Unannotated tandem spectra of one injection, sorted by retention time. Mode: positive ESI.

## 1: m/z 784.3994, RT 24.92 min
184.0030 (92), 184.9680 (100), 185.9610 (39)

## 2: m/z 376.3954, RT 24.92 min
95.0820 (39), 109.0840 (31), 123.0751 (30), 135.1481 (71), 147.0730 (84), 149.1290 (61), 161.0750 (100), 163.0150 (36), 174.9591 (40), 229.2041 (28)

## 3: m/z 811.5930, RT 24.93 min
86.0640 (6), 87.1151 (2), 125.0360 (2), 184.1310 (100), 185.0531 (35), 186.0690 (22), 187.0291 (3)

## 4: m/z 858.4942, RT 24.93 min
86.0420 (15), 184.0470 (100), 268.0320 (15), 284.0280 (19), 322.0400 (6), 478.3120 (5), 544.9420 (5), 575.5740 (7), 674.5940 (6), 675.5411 (10)

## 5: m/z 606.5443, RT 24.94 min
69.0540 (32), 70.9921 (34), 81.0590 (86), 83.0791 (40), 85.0990 (29), 95.0841 (100), 97.0590 (31), 109.0140 (36), 123.0890 (34), 124.0990 (35)

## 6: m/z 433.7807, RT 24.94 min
77.0120 (8), 98.9670 (100), 102.0590 (19), 123.0950 (12), 184.0730 (15), 202.0390 (20), 210.9120 (23), 216.1570 (8), 234.1380 (9), 334.7770 (34)

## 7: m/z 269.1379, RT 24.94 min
54.9570 (39), 57.0250 (24), 68.9760 (7), 70.9880 (14), 81.0481 (10), 85.1171 (8), 97.1010 (8), 99.0650 (100), 100.0380 (32), 158.0561 (10)

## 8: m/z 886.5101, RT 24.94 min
86.0080 (12), 95.0930 (15), 184.0770 (48), 283.1060 (52), 284.0150 (17), 285.0880 (13), 341.3351 (100), 502.3850 (31), 605.5110 (16), 627.5800 (85)

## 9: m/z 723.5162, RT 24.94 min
95.0530 (6), 146.9521 (73), 147.9350 (5), 183.9680 (26), 185.1190 (7), 359.1970 (4), 576.5350 (42), 597.5400 (4), 598.4821 (100), 599.0120 (8)

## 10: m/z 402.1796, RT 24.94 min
99.0240 (32), 148.9830 (41), 222.9000 (37), 225.0381 (100), 227.0410 (72), 239.1910 (66), 241.0210 (42), 297.0840 (97), 301.0090 (51), 369.3880 (36)

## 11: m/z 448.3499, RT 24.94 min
57.0010 (31), 71.0640 (36), 72.9760 (25), 85.0110 (22), 99.1101 (27), 148.9680 (100), 149.9540 (53), 199.2140 (36), 360.9180 (29), 361.9620 (87)

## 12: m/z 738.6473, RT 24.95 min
81.0960 (5), 91.0451 (3), 119.1571 (4), 184.0741 (23), 185.0621 (7), 203.2500 (7), 239.2491 (4), 313.3221 (54), 330.3300 (4), 599.5930 (100)

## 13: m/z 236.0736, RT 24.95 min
57.9600 (19), 58.9581 (10), 77.0160 (8), 95.0210 (38), 104.1140 (12), 135.1110 (7), 140.9471 (50), 179.0471 (13), 180.0750 (37), 219.0010 (100)

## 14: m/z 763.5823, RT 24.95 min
86.0901 (8), 164.0590 (9), 184.0360 (100), 185.0940 (44), 186.0390 (50), 187.0251 (22), 187.9931 (6), 600.5261 (4), 622.5281 (38), 720.5870 (9)

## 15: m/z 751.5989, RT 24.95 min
86.0760 (5), 125.0660 (2), 146.9540 (2), 184.0531 (100), 185.1250 (1), 568.5950 (22), 610.5430 (4), 692.5580 (13)

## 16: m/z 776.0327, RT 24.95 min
184.0020 (100), 386.9160 (38), 428.9151 (51), 470.9521 (54), 513.0410 (87), 516.7740 (43), 544.8600 (51), 580.8870 (49), 608.0480 (52), 718.0690 (71)

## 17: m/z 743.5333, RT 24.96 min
86.0770 (4), 183.9821 (100), 185.0520 (15), 313.2751 (5), 314.3370 (7), 315.3460 (6), 571.5120 (5), 600.5020 (7), 601.4780 (4), 602.5161 (30)

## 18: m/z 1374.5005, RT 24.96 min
462.8060 (17), 546.8110 (19), 574.8800 (26), 589.8410 (22), 615.9940 (28), 616.9870 (90), 630.8970 (24), 647.9301 (33), 648.9440 (100), 676.0400 (99)

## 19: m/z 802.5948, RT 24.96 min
71.0001 (1), 86.1151 (12), 146.9420 (20), 184.0251 (16), 313.2930 (6), 489.1671 (3), 599.5571 (11), 621.0900 (1), 621.5810 (100), 745.5051 (29)

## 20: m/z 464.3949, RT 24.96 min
73.0451 (17), 148.9460 (20), 180.9220 (17), 198.9830 (37), 343.1520 (17), 358.9810 (18), 360.9641 (100), 431.1440 (48), 435.1960 (13), 447.0560 (15)

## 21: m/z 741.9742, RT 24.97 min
184.1030 (100), 185.0790 (14), 412.8460 (11), 454.8711 (9), 469.7440 (7), 496.8881 (10), 511.7420 (14), 512.1091 (8), 538.9460 (21), 620.9780 (20)

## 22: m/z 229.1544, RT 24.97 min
54.9190 (18), 68.9990 (29), 88.0520 (14), 95.0660 (8), 100.0900 (100), 107.9870 (11), 109.1480 (9), 114.0721 (19), 115.0311 (14), 150.9191 (11)

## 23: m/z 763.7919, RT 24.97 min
86.0560 (7), 92.9610 (5), 184.0430 (100), 185.0470 (14), 186.0010 (9), 187.0120 (7), 194.9711 (5), 623.5341 (67), 624.1050 (5), 705.6210 (6)

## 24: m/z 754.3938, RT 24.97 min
86.1220 (4), 125.0141 (1), 184.0701 (100), 185.0040 (16), 569.6450 (2), 571.5700 (2)

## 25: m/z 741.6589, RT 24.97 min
81.0741 (4), 91.1091 (3), 95.1271 (6), 119.1271 (3), 184.0961 (5), 203.2500 (4), 313.3530 (30), 314.3271 (25), 599.5380 (6), 600.5120 (100)

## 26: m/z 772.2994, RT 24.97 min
69.0070 (10), 83.1090 (15), 97.1251 (14), 184.0661 (100), 185.1301 (11), 198.1711 (24), 490.1031 (58), 534.0100 (18), 648.5400 (18), 728.3290 (32)

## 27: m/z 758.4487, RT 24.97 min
95.9380 (3), 98.0480 (4), 99.8630 (8), 104.8730 (4), 183.2140 (20), 183.8700 (100), 478.3810 (6), 496.4310 (14), 502.3930 (6), 575.5471 (6)

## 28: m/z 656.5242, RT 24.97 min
81.0140 (25), 93.1040 (24), 95.0411 (25), 133.0631 (19), 201.1730 (25), 203.2250 (22), 267.1360 (24), 335.1340 (60), 337.2811 (100), 621.5400 (27)

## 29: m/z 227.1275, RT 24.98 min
54.9020 (100), 55.9141 (43), 56.9890 (18), 60.0340 (19), 72.9351 (22), 83.0850 (32), 84.0820 (45), 88.1250 (9), 95.0410 (11), 109.0920 (10)

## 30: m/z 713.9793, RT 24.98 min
383.7620 (83), 424.7460 (22), 425.7910 (80), 467.8650 (85), 482.8491 (50), 509.9190 (100), 513.8431 (26), 541.9421 (35), 577.9681 (50), 605.0521 (45)

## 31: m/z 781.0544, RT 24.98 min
86.0900 (20), 146.8951 (47), 184.1010 (40), 185.0330 (3), 575.4891 (9), 576.5421 (31), 597.5280 (17), 598.5491 (100), 721.5610 (5), 722.5131 (44)

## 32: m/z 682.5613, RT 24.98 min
86.0900 (5), 184.0830 (100), 252.2470 (5), 265.2031 (30), 266.2310 (17), 359.7200 (7), 360.0620 (6), 428.9320 (5), 430.0851 (5), 570.5970 (78)

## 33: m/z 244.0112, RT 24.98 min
54.9441 (76), 72.9930 (25), 83.0291 (100), 84.9610 (4), 111.9910 (8), 159.9651 (15), 163.0380 (4), 188.0520 (4), 216.0120 (8), 226.1720 (4)

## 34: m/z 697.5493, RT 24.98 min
221.1430 (18), 225.0710 (27), 239.0240 (19), 295.1400 (16), 299.1870 (12), 335.2800 (100), 337.3281 (16), 364.1390 (18), 369.1740 (17), 557.5491 (22)

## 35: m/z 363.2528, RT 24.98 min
56.9780 (61), 57.9791 (13), 88.0500 (16), 123.1361 (16), 148.8920 (100), 149.9780 (60), 251.1410 (28), 252.1200 (52), 307.9310 (41), 346.1320 (13)

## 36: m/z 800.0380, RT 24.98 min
86.1130 (20), 184.0981 (70), 478.2640 (21), 502.3690 (100), 503.2600 (21), 504.5120 (29), 505.1070 (19), 616.6981 (21), 617.0810 (20), 648.8871 (20)

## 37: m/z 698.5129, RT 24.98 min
148.9951 (32), 184.1140 (77), 221.1240 (35), 224.9630 (69), 239.0341 (65), 240.1701 (34), 335.2141 (48), 336.2050 (100), 364.3090 (36), 558.4710 (33)

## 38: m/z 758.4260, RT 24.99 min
87.9290 (2), 95.9070 (2), 98.1040 (2), 125.8950 (3), 182.9690 (11), 183.7850 (100), 478.4080 (4), 496.4030 (10), 502.4040 (5), 575.5860 (5)

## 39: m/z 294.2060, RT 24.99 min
57.0221 (25), 101.0690 (19), 156.9321 (10), 161.1060 (46), 164.9390 (20), 175.0040 (8), 203.1730 (30), 220.9951 (100), 238.0760 (8), 294.2080 (27)

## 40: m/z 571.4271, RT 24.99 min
71.0281 (15), 80.9741 (15), 83.0471 (10), 109.1470 (15), 225.1340 (10), 272.2050 (11), 273.3181 (11), 403.2030 (22), 459.3751 (100), 515.4540 (45)

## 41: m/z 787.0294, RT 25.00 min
86.0721 (6), 87.1170 (1), 104.1040 (1), 125.0121 (3), 184.1171 (100), 185.0280 (28), 186.0750 (11), 478.3560 (1), 502.3810 (2)

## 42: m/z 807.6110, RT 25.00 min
125.0130 (2), 147.0020 (11), 184.0310 (100), 185.0710 (14), 601.5601 (1), 602.6080 (7), 623.6000 (3), 624.5970 (23), 748.5450 (10)

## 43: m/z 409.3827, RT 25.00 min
69.0060 (33), 81.0790 (45), 83.0850 (44), 95.1200 (48), 107.0340 (27), 109.1280 (37), 119.0620 (21), 123.1381 (32), 228.9860 (93), 271.0131 (100)

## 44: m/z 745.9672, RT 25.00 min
184.0921 (100), 184.9660 (6), 286.1461 (7), 386.8331 (5), 414.6680 (7), 498.7240 (11), 499.1971 (5), 513.7410 (5), 540.9951 (6), 622.9740 (12)

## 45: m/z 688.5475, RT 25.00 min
102.0800 (100), 184.1110 (96), 263.1861 (19), 307.2411 (15), 339.1570 (20), 362.7160 (15), 432.9790 (14), 529.5910 (82), 547.5460 (77), 670.6821 (12)

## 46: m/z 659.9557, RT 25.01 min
409.7660 (52), 424.7000 (60), 451.6641 (75), 466.9100 (42), 490.4900 (36), 493.9990 (75), 508.9821 (89), 533.9900 (33), 535.7801 (100), 617.6730 (64)

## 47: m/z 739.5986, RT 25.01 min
81.0751 (5), 95.1161 (6), 119.1251 (3), 184.0851 (4), 203.1951 (5), 313.3460 (32), 314.3240 (27), 599.6600 (7), 600.1650 (4), 600.5760 (100)

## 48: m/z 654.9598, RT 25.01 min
428.7470 (26), 470.7010 (16), 471.0130 (26), 485.8381 (24), 513.0670 (22), 525.9290 (11), 527.9161 (35), 554.9771 (100), 587.0150 (38), 638.4980 (12)

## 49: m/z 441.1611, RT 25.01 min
69.0730 (4), 95.1010 (4), 99.1100 (100), 159.0000 (13), 181.1480 (5), 202.0300 (4), 247.1550 (4), 315.1141 (5), 352.1390 (39), 381.3670 (10)

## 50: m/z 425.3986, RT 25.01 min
56.9011 (16), 66.9901 (100), 81.0080 (8), 85.0411 (64), 94.9800 (36), 99.0810 (10), 113.0380 (97), 131.0261 (15), 369.2290 (7), 407.2900 (5)

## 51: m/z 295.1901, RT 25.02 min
56.9501 (8), 72.9811 (22), 91.0230 (22), 123.1090 (2), 221.0480 (3), 225.0201 (100), 226.9520 (16), 239.1911 (2), 249.0911 (2), 277.1680 (3)

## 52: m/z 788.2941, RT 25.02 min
86.0931 (8), 125.0860 (3), 184.0741 (100), 185.0441 (46), 186.0760 (46), 187.0580 (11), 267.3221 (5), 310.2820 (4), 647.5530 (7), 729.4880 (3)

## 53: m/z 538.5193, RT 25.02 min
166.9380 (3), 252.2360 (10), 264.1971 (100), 282.1890 (14), 299.0060 (7), 300.0460 (5), 300.9420 (14), 416.8920 (3), 502.5131 (2), 520.4780 (12)

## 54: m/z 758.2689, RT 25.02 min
97.0510 (1), 98.0220 (2), 98.9020 (2), 99.9360 (2), 183.9190 (100), 478.3700 (3), 496.3670 (8), 502.3990 (4), 520.4301 (1), 575.6080 (4)

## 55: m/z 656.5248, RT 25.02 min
66.9610 (24), 81.1120 (19), 105.1280 (11), 109.1200 (11), 119.1220 (15), 121.0100 (20), 173.0721 (13), 336.3450 (16), 337.2891 (81), 338.2600 (100)

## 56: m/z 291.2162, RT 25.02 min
56.9670 (100), 59.0070 (46), 81.0840 (30), 83.0701 (34), 85.0801 (31), 109.1120 (40), 120.9461 (91), 159.1130 (27), 231.0350 (47), 273.2380 (53)

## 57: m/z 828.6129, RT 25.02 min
86.0620 (8), 125.0491 (2), 146.9030 (5), 164.9741 (1), 183.9821 (100), 185.0141 (13), 645.5170 (3), 646.5360 (23), 647.1851 (2), 770.5010 (5)

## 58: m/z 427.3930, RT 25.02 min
56.9940 (9), 71.0581 (15), 81.0551 (3), 97.1001 (3), 121.1340 (12), 139.0150 (29), 157.1021 (2), 167.0831 (2), 185.0930 (31), 203.0891 (100)

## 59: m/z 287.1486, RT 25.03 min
54.9051 (30), 72.9850 (22), 82.9370 (25), 99.0170 (100), 111.1190 (69), 117.0160 (23), 135.1451 (25), 201.1500 (23), 213.2391 (25), 269.1211 (41)

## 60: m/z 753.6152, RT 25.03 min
125.0461 (2), 184.1000 (100), 185.0381 (17), 571.5860 (1)

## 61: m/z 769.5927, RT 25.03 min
86.0191 (5), 146.9650 (3), 183.9711 (100), 185.0260 (18), 186.0440 (4), 340.2460 (2), 626.5980 (2), 627.5610 (3), 628.5701 (15), 769.6040 (6)

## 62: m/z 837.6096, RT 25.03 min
86.0780 (7), 87.0870 (2), 125.0240 (3), 126.0131 (1), 184.0441 (100), 185.0540 (40), 186.0401 (22), 187.0210 (2), 577.4550 (1), 837.5970 (3)

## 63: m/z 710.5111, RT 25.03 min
94.9981 (17), 97.0300 (14), 119.0241 (18), 121.0470 (20), 184.1150 (18), 203.1531 (22), 252.1810 (14), 269.1920 (14), 350.1121 (47), 361.2940 (100)

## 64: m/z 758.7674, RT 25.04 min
86.9520 (21), 95.9030 (3), 98.9021 (4), 183.9020 (100), 186.0600 (1), 478.3590 (6), 496.4110 (14), 502.4160 (6), 520.3771 (1), 575.5950 (6)

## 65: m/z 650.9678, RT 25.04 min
383.0341 (21), 424.7341 (25), 466.9160 (30), 467.2650 (20), 481.9550 (25), 508.8230 (68), 523.6151 (20), 523.9960 (48), 550.9611 (100), 551.4150 (23)

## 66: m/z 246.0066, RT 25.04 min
69.0410 (53), 82.9981 (24), 96.9150 (12), 102.1060 (11), 111.0610 (14), 115.0570 (100), 122.9711 (12), 146.0231 (9), 161.9821 (16), 203.9910 (9)

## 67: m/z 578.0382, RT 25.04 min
86.0701 (42), 104.1161 (37), 184.0700 (71), 202.1120 (50), 284.9171 (44), 375.6651 (53), 478.1261 (64), 535.7950 (60), 544.9891 (36), 560.3510 (100)

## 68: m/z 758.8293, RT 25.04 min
184.0790 (100), 185.0420 (85), 185.9590 (39), 497.4060 (1), 498.3871 (1), 577.6271 (2)

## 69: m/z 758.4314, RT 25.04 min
184.0540 (93), 185.0210 (100), 185.9730 (42), 497.3760 (1), 577.6041 (2)

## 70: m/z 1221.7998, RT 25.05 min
86.0120 (35), 183.8880 (34), 357.2330 (19), 505.3631 (25), 526.2040 (19), 589.0251 (100), 647.4640 (20), 647.8511 (32), 799.0620 (22), 823.3091 (22)

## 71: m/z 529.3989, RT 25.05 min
85.0291 (11), 85.9800 (12), 86.9680 (6), 102.0711 (100), 104.0890 (47), 184.0110 (71), 262.1811 (7), 264.2090 (8), 471.2491 (7), 472.2801 (27)

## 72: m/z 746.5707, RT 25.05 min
81.0810 (14), 95.1131 (14), 146.9760 (67), 184.0200 (100), 185.0381 (23), 359.3260 (28), 385.3450 (15), 390.3051 (17), 602.5620 (35), 624.5800 (100)

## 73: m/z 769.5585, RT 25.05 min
86.0290 (3), 125.1240 (2), 146.9331 (1), 184.1320 (100), 185.0370 (13), 185.9590 (2), 340.3880 (1), 626.5350 (4), 627.6740 (1), 628.5931 (12)

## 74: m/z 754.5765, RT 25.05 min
125.0560 (1), 184.0280 (100), 184.9820 (16), 569.5530 (1), 571.5311 (1)

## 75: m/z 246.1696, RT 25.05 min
68.9970 (60), 72.8751 (9), 83.0681 (9), 97.0560 (10), 110.9511 (15), 115.0550 (100), 140.9091 (8), 161.9060 (19), 211.2141 (8), 217.9221 (12)

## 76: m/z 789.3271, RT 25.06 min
86.0350 (7), 125.0330 (6), 184.0490 (100), 185.0990 (47), 186.0401 (59), 187.0950 (14), 188.1181 (3), 606.5140 (3), 648.5500 (9), 746.5411 (4)

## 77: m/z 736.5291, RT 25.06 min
81.0520 (6), 86.0911 (7), 95.0080 (7), 184.0690 (100), 185.0061 (12), 186.0581 (5), 350.0540 (9), 350.4061 (8), 361.0790 (8), 387.3460 (48)

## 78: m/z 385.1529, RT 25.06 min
149.0890 (34), 221.0840 (28), 223.1190 (46), 225.0260 (67), 226.0030 (42), 227.0170 (100), 239.0990 (34), 241.0190 (38), 297.0211 (26), 298.9740 (42)

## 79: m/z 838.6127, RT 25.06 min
86.0830 (9), 104.0850 (1), 124.9370 (2), 146.9551 (2), 184.0430 (100), 184.9971 (16), 186.0161 (14), 187.1051 (2), 655.5550 (5), 779.5161 (3)

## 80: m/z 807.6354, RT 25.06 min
86.0871 (14), 125.0110 (2), 147.0031 (25), 184.0860 (100), 185.0141 (14), 601.6090 (2), 602.6050 (16), 623.6030 (7), 624.6040 (48), 748.5580 (20)

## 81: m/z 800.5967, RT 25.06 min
86.0760 (10), 184.0561 (100), 185.0231 (23), 186.0971 (13), 186.9791 (5), 341.1920 (3), 341.9960 (2), 382.4380 (4), 521.1251 (3), 677.6221 (3)

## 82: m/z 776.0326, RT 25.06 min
184.1730 (100), 429.7950 (16), 462.9571 (17), 471.8720 (29), 514.2781 (20), 517.7960 (17), 609.0731 (14), 638.7021 (41), 706.5790 (14), 718.8461 (14)

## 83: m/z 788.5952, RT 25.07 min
86.1060 (7), 87.0870 (2), 124.9930 (2), 184.1100 (100), 185.0270 (44), 186.0380 (45), 187.0130 (11), 188.0361 (2), 647.4811 (3)

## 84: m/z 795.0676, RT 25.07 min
86.0290 (9), 104.0740 (2), 125.0590 (3), 146.9640 (2), 184.1051 (100), 185.1130 (23), 185.9891 (11), 647.6021 (2), 771.4330 (2), 784.7480 (2)

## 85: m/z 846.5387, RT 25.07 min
86.0200 (22), 103.9930 (9), 162.9710 (20), 184.1000 (100), 184.8620 (13), 239.0060 (11), 570.5860 (15), 664.5250 (84), 788.4771 (31), 788.8741 (10)

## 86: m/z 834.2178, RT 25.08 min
86.0521 (6), 87.0280 (4), 124.9991 (5), 184.0630 (100), 185.0571 (29), 186.0640 (19), 355.0490 (6), 356.1180 (10), 356.9731 (6), 358.0511 (9)

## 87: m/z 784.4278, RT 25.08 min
183.9870 (86), 185.0310 (100), 185.8890 (49), 504.3810 (1), 523.4670 (1), 524.4700 (2), 603.6061 (1)

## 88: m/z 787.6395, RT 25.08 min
125.1200 (2), 184.2200 (100), 185.0460 (44), 185.9960 (31), 186.9960 (4)

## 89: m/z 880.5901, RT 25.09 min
86.0960 (7), 97.0460 (4), 184.0980 (18), 305.7750 (15), 306.1070 (10), 419.4321 (5), 478.2731 (3), 504.4370 (4), 526.3970 (8), 603.5811 (100)

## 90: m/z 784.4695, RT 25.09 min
86.9380 (17), 98.9070 (5), 99.8740 (6), 127.8520 (4), 183.2140 (29), 183.8410 (100), 502.3960 (5), 504.4680 (5), 522.4430 (11), 601.5760 (5)

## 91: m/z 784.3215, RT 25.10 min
86.0840 (3), 88.1110 (26), 126.0870 (15), 183.8160 (100), 185.8470 (5), 503.3670 (3), 505.4010 (3), 522.4091 (4), 523.4000 (6), 602.6090 (4)

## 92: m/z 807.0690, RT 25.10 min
86.1060 (18), 147.0611 (32), 184.0141 (100), 185.0520 (12), 465.1740 (2), 601.5831 (5), 602.5740 (19), 623.5240 (13), 624.5521 (65), 748.4730 (30)

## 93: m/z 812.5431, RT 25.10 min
86.0581 (6), 87.1040 (2), 104.1370 (1), 125.0401 (2), 183.9671 (100), 185.0500 (37), 186.0901 (26), 187.0961 (5), 502.3130 (1), 504.2861 (1)

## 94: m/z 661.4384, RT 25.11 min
184.0240 (2), 264.2820 (2), 437.2401 (8), 493.3051 (36), 502.5970 (3), 520.6150 (2), 549.3381 (91), 550.1421 (1), 605.4270 (100)

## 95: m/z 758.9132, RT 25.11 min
86.1060 (2), 87.1180 (32), 125.9700 (6), 183.2330 (14), 183.8780 (100), 478.3790 (3), 496.3971 (6), 502.4090 (3), 575.5720 (3)

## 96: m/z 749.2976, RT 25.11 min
109.1061 (24), 147.0001 (30), 184.0440 (94), 287.0560 (20), 311.3641 (18), 386.2321 (23), 604.7150 (21), 609.5430 (25), 626.5230 (41), 733.4200 (100)

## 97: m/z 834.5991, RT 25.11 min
86.0661 (12), 125.0441 (2), 146.9700 (13), 184.0531 (100), 185.0591 (12), 628.6090 (7), 649.6140 (4), 650.5421 (30), 651.0801 (2), 774.6071 (12)

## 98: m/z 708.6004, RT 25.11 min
86.0141 (4), 87.0580 (1), 124.9641 (1), 184.0480 (100), 185.0300 (44), 186.0360 (35), 187.0230 (4), 262.2610 (2), 708.6071 (3)

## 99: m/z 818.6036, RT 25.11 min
86.0471 (7), 87.0380 (2), 104.0050 (1), 125.0240 (3), 184.0480 (100), 185.0441 (34), 186.0421 (18), 187.0270 (2), 638.5181 (1)

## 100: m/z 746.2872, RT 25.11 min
85.0400 (2), 95.0870 (1), 104.0551 (1), 146.9671 (16), 184.0611 (18), 185.0570 (4), 286.3270 (64), 287.2740 (100), 601.5040 (9), 623.5910 (24)

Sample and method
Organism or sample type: Homo sapiens
Mass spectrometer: Orbitrap Eclipse
Study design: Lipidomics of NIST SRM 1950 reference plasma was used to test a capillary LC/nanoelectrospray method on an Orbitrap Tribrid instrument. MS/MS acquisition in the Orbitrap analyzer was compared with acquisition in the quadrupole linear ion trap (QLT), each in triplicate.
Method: MS/MS in quadrupole linear ion trap
Material: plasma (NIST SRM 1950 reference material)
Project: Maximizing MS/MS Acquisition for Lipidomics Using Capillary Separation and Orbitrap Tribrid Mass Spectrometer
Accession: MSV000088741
